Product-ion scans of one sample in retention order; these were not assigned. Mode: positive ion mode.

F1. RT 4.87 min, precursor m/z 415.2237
m/z = 83.083 | int = 21
m/z = 97.099 | int = 62
m/z = 107.083 | int = 29
m/z = 125.093 | int = 100
m/z = 126.098 | int = 10
m/z = 135.079 | int = 10
m/z = 143.103 | int = 11
m/z = 153.085 | int = 9
m/z = 171.098 | int = 29
m/z = 189.109 | int = 48
m/z = 227.123 | int = 48
m/z = 228.126 | int = 9
m/z = 230.116 | int = 10
m/z = 261.104 | int = 18
m/z = 263.074 | int = 15
m/z = 413.239 | int = 9
m/z = 413.281 | int = 11
m/z = 415.220 | int = 28

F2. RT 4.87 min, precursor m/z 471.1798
m/z = 125.094 | int = 7
m/z = 227.054 | int = 25
m/z = 233.073 | int = 24
m/z = 245.065 | int = 90
m/z = 245.133 | int = 9
m/z = 246.068 | int = 10
m/z = 259.080 | int = 10
m/z = 261.104 | int = 100
m/z = 262.107 | int = 14
m/z = 263.075 | int = 98
m/z = 264.077 | int = 10
m/z = 281.084 | int = 7
m/z = 283.080 | int = 17
m/z = 301.089 | int = 76
m/z = 302.092 | int = 14
m/z = 319.100 | int = 36
m/z = 320.103 | int = 9
m/z = 471.179 | int = 93

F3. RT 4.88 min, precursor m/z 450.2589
m/z = 97.099 | int = 25
m/z = 125.093 | int = 55
m/z = 128.140 | int = 20
m/z = 137.056 | int = 17
m/z = 171.098 | int = 33
m/z = 189.108 | int = 54
m/z = 204.039 | int = 18
m/z = 227.122 | int = 100
m/z = 228.126 | int = 24
m/z = 245.132 | int = 42
m/z = 261.105 | int = 16
m/z = 278.135 | int = 24
m/z = 350.229 | int = 16
m/z = 415.224 | int = 36
m/z = 447.226 | int = 40
m/z = 447.264 | int = 41
m/z = 448.232 | int = 25
m/z = 448.262 | int = 23

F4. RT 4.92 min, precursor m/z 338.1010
m/z = 93.069 | int = 10
m/z = 94.063 | int = 14
m/z = 95.071 | int = 28
m/z = 105.066 | int = 18
m/z = 109.098 | int = 11
m/z = 133.098 | int = 18
m/z = 150.124 | int = 100
m/z = 215.016 | int = 14
m/z = 217.070 | int = 10
m/z = 247.084 | int = 12
m/z = 290.208 | int = 10
m/z = 318.204 | int = 10
m/z = 318.238 | int = 20
m/z = 322.232 | int = 16
m/z = 336.178 | int = 23
m/z = 336.214 | int = 12
m/z = 336.244 | int = 18
m/z = 338.102 | int = 47

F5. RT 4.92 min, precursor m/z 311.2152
m/z = 105.031 | int = 23
m/z = 107.084 | int = 14
m/z = 140.103 | int = 29
m/z = 149.056 | int = 38
m/z = 151.119 | int = 28
m/z = 152.126 | int = 14
m/z = 165.135 | int = 15
m/z = 199.059 | int = 14
m/z = 217.071 | int = 33
m/z = 235.080 | int = 70
m/z = 247.209 | int = 17
m/z = 263.208 | int = 19
m/z = 263.245 | int = 27
m/z = 265.222 | int = 39
m/z = 291.237 | int = 71
m/z = 293.253 | int = 15
m/z = 309.197 | int = 26
m/z = 309.249 | int = 100

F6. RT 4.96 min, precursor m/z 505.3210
m/z = 125.091 | int = 2
m/z = 191.104 | int = 3
m/z = 227.122 | int = 6
m/z = 233.073 | int = 7
m/z = 245.135 | int = 3
m/z = 247.080 | int = 3
m/z = 261.104 | int = 10
m/z = 265.136 | int = 5
m/z = 267.153 | int = 13
m/z = 285.093 | int = 4
m/z = 443.195 | int = 3
m/z = 486.316 | int = 3
m/z = 487.305 | int = 2
m/z = 502.272 | int = 2
m/z = 502.348 | int = 3
m/z = 503.214 | int = 4
m/z = 503.290 | int = 16
m/z = 505.323 | int = 100

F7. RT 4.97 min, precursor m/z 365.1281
m/z = 107.083 | int = 17
m/z = 149.094 | int = 11
m/z = 197.008 | int = 13
m/z = 215.018 | int = 23
m/z = 229.070 | int = 11
m/z = 247.080 | int = 28
m/z = 267.082 | int = 16
m/z = 278.210 | int = 11
m/z = 285.093 | int = 23
m/z = 303.236 | int = 15
m/z = 321.246 | int = 40
m/z = 345.251 | int = 10
m/z = 346.269 | int = 55
m/z = 347.261 | int = 18
m/z = 362.258 | int = 10
m/z = 363.172 | int = 19
m/z = 363.207 | int = 50
m/z = 365.129 | int = 100

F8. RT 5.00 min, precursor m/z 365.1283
m/z = 95.083 | int = 15
m/z = 133.098 | int = 13
m/z = 167.063 | int = 10
m/z = 179.001 | int = 10
m/z = 180.986 | int = 10
m/z = 207.181 | int = 10
m/z = 215.013 | int = 16
m/z = 229.071 | int = 15
m/z = 245.062 | int = 15
m/z = 247.082 | int = 23
m/z = 321.246 | int = 17
m/z = 346.267 | int = 20
m/z = 347.269 | int = 15
m/z = 362.263 | int = 12
m/z = 363.172 | int = 17
m/z = 363.205 | int = 41
m/z = 363.245 | int = 14
m/z = 365.129 | int = 100

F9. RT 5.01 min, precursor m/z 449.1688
m/z = 125.092 | int = 2
m/z = 154.117 | int = 2
m/z = 172.130 | int = 4
m/z = 189.110 | int = 2
m/z = 191.100 | int = 2
m/z = 193.115 | int = 2
m/z = 227.124 | int = 3
m/z = 233.074 | int = 3
m/z = 241.139 | int = 3
m/z = 259.147 | int = 4
m/z = 278.169 | int = 2
m/z = 333.086 | int = 20
m/z = 334.091 | int = 4
m/z = 351.205 | int = 3
m/z = 446.230 | int = 2
m/z = 447.226 | int = 10
m/z = 447.270 | int = 11
m/z = 449.168 | int = 100

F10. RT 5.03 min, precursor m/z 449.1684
m/z = 125.094 | int = 3
m/z = 133.062 | int = 3
m/z = 139.108 | int = 3
m/z = 142.156 | int = 10
m/z = 193.114 | int = 3
m/z = 203.125 | int = 3
m/z = 227.127 | int = 2
m/z = 233.074 | int = 3
m/z = 241.137 | int = 3
m/z = 245.132 | int = 4
m/z = 259.146 | int = 3
m/z = 278.171 | int = 3
m/z = 333.088 | int = 23
m/z = 334.089 | int = 5
m/z = 351.208 | int = 4
m/z = 447.224 | int = 10
m/z = 447.271 | int = 15
m/z = 449.169 | int = 100

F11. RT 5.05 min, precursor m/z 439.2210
m/z = 128.101 | int = 8
m/z = 135.113 | int = 5
m/z = 141.063 | int = 93
m/z = 147.114 | int = 5
m/z = 215.017 | int = 8
m/z = 226.176 | int = 5
m/z = 233.073 | int = 14
m/z = 245.064 | int = 5
m/z = 249.141 | int = 11
m/z = 269.254 | int = 8
m/z = 285.211 | int = 11
m/z = 299.227 | int = 10
m/z = 419.280 | int = 7
m/z = 436.265 | int = 100
m/z = 436.342 | int = 8
m/z = 437.246 | int = 37
m/z = 437.290 | int = 72
m/z = 439.221 | int = 34

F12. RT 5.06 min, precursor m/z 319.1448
m/z = 95.084 | int = 4
m/z = 105.031 | int = 5
m/z = 117.068 | int = 3
m/z = 139.072 | int = 3
m/z = 149.055 | int = 4
m/z = 151.064 | int = 3
m/z = 178.999 | int = 3
m/z = 197.007 | int = 5
m/z = 197.111 | int = 22
m/z = 199.060 | int = 3
m/z = 215.020 | int = 6
m/z = 217.069 | int = 3
m/z = 261.106 | int = 3
m/z = 263.075 | int = 3
m/z = 302.241 | int = 4
m/z = 317.162 | int = 5
m/z = 317.215 | int = 8
m/z = 319.145 | int = 100

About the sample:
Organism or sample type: Homo sapiens
MS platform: impact
Sample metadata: material: Urine; method: C18 RP-UHPLC, positive mode, Bruker Maxis Impact
Project: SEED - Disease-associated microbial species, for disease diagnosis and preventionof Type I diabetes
